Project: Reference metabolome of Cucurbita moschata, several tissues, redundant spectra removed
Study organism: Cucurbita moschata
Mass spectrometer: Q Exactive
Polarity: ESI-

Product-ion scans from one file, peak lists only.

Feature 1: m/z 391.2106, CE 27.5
'59.013','28'
'81.033','30'
'83.049','100'
'96.959','22'
'211.134','62'
'273.148','22'
'291.197','52'
'309.207','84'
'313.179','27'
'331.189','85'

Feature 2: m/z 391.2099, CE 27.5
'59.012','17'
'205.159','9'
'251.165','11'
'255.138','6'
'273.147','100'
'274.151','8'
'291.146','19'
'309.207','22'
'313.179','6'
'331.187','9'

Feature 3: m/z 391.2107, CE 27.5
'59.013','48'
'71.049','40'
'96.959','57'
'137.096','30'
'171.102','47'
'211.133','55'
'291.197','57'
'309.207','100'
'313.178','76'
'331.189','81'

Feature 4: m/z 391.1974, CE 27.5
'59.013','100'
'71.013','7'
'85.028','5'
'89.023','8'
'101.023','3'
'113.024','2'
'119.034','4'
'229.144','6'

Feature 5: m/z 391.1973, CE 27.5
'59.012','100'
'223.133','7'

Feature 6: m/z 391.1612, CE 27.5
'57.033','54'
'59.013','100'
'71.013','17'
'73.028','6'
'89.023','14'
'99.044','36'
'101.023','20'
'113.023','7'
'119.034','5'
'125.023','8'

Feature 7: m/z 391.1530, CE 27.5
'59.013','19'
'78.958','15'
'93.033','6'
'110.984','5'
'122.060','6'
'185.021','6'
'195.139','12'
'205.123','10'
'223.134','100'
'224.137','7'

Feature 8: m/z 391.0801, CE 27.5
'59.012','74'
'71.013','5'
'85.028','3'
'89.023','4'
'101.023','2'
'126.995','100'
'127.998','4'

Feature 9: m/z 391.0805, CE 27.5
'59.013','100'
'71.013','5'
'78.958','3'
'89.023','5'
'101.024','3'
'109.029','3'
'126.995','77'
'152.995','2'
'211.134','5'
'229.051','3'

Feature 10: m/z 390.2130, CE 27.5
'59.013','21'
'61.987','100'
'69.997','16'
'71.013','9'
'79.956','10'
'85.028','6'
'93.034','6'
'165.024','8'
'346.148','30'
'362.226','8'

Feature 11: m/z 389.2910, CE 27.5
'57.066','34'
'59.012','100'
'71.926','29'
'303.886','33'

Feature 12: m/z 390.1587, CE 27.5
'81.032','6'
'82.040','5'
'126.995','4'
'166.098','100'
'167.101','4'

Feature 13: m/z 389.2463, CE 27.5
'70.935','100'
'70.938','57'
'191.214','53'
'255.056','55'

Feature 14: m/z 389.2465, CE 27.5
'59.013','100'
'75.940','71'
'183.187','72'
'252.868','78'
'279.842','79'

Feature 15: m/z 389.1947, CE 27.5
'59.013','13'
'71.049','9'
'99.044','8'
'121.065','9'
'221.155','10'
'273.148','11'
'289.181','28'
'307.192','57'
'311.163','13'
'329.173','100'

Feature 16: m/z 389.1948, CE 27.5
'59.013','24'
'71.049','31'
'96.959','45'
'97.065','18'
'121.065','27'
'207.099','38'
'235.134','79'
'257.116','54'
'307.191','23'
'329.173','100'

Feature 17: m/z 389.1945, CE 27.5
'96.959','100'
'97.065','56'
'108.021','68'
'121.065','72'
'185.118','61'
'207.100','69'
'235.134','58'
'257.116','56'
'307.192','57'
'329.172','97'

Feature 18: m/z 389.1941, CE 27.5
'59.012','11'
'71.049','7'
'109.065','13'
'111.044','13'
'257.116','8'
'289.181','100'
'290.184','8'
'307.191','14'
'329.172','69'
'330.174','7'

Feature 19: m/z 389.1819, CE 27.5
'59.013','4'
'71.013','4'
'83.049','7'
'87.007','5'
'163.112','6'
'209.118','100'
'210.121','5'
'227.128','31'
'253.144','6'
'389.182','30'

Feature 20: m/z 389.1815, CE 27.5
'59.012','100'
'71.013','67'
'85.028','15'
'89.023','91'
'99.044','17'
'101.023','38'
'113.023','26'
'119.034','39'
'179.056','13'
'209.118','58'

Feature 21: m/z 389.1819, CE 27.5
'59.013','100'
'71.013','44'
'73.028','52'
'78.958','10'
'83.013','19'
'89.023','9'
'101.023','49'
'113.023','8'
'167.107','46'
'389.181','34'

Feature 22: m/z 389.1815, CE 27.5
'59.013','100'
'78.958','3'
'167.107','39'

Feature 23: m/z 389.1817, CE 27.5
'59.012','100'
'133.029','2'
'134.036','3'
'137.023','2'
'178.026','5'
'211.133','2'

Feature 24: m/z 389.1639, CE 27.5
'59.013','4'
'71.013','7'
'79.956','45'
'95.951','10'
'96.959','100'
'97.028','5'
'126.995','63'
'178.026','4'
'211.133','6'
'389.163','67'

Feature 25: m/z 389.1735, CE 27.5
'78.958','100'
'96.968','6'
'389.175','6'

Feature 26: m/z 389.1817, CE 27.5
'59.013','100'
'71.013','50'
'85.028','12'
'89.023','50'
'101.023','34'
'113.023','17'
'119.034','25'
'165.128','34'
'209.118','61'
'389.182','69'

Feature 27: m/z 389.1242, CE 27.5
'79.956','3'
'93.033','49'
'96.959','12'
'137.023','100'
'138.027','3'

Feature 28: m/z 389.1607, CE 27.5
'133.028','36'
'134.036','44'
'137.024','20'
'172.052','19'
'177.019','18'
'178.026','63'
'283.134','100'
'301.144','57'
'327.160','26'
'345.170','52'

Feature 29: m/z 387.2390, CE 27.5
'59.013','100'
'79.956','9'
'80.964','3'
'91.039','3'
'96.959','10'
'147.044','4'
'253.180','3'
'258.873','2'
'313.230','2'
'329.235','5'

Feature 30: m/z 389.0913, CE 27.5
'58.995','21'
'59.012','11'
'71.012','16'
'87.007','13'
'89.023','7'
'102.985','100'
'113.023','7'
'139.022','15'
'249.062','8'
'283.049','84'
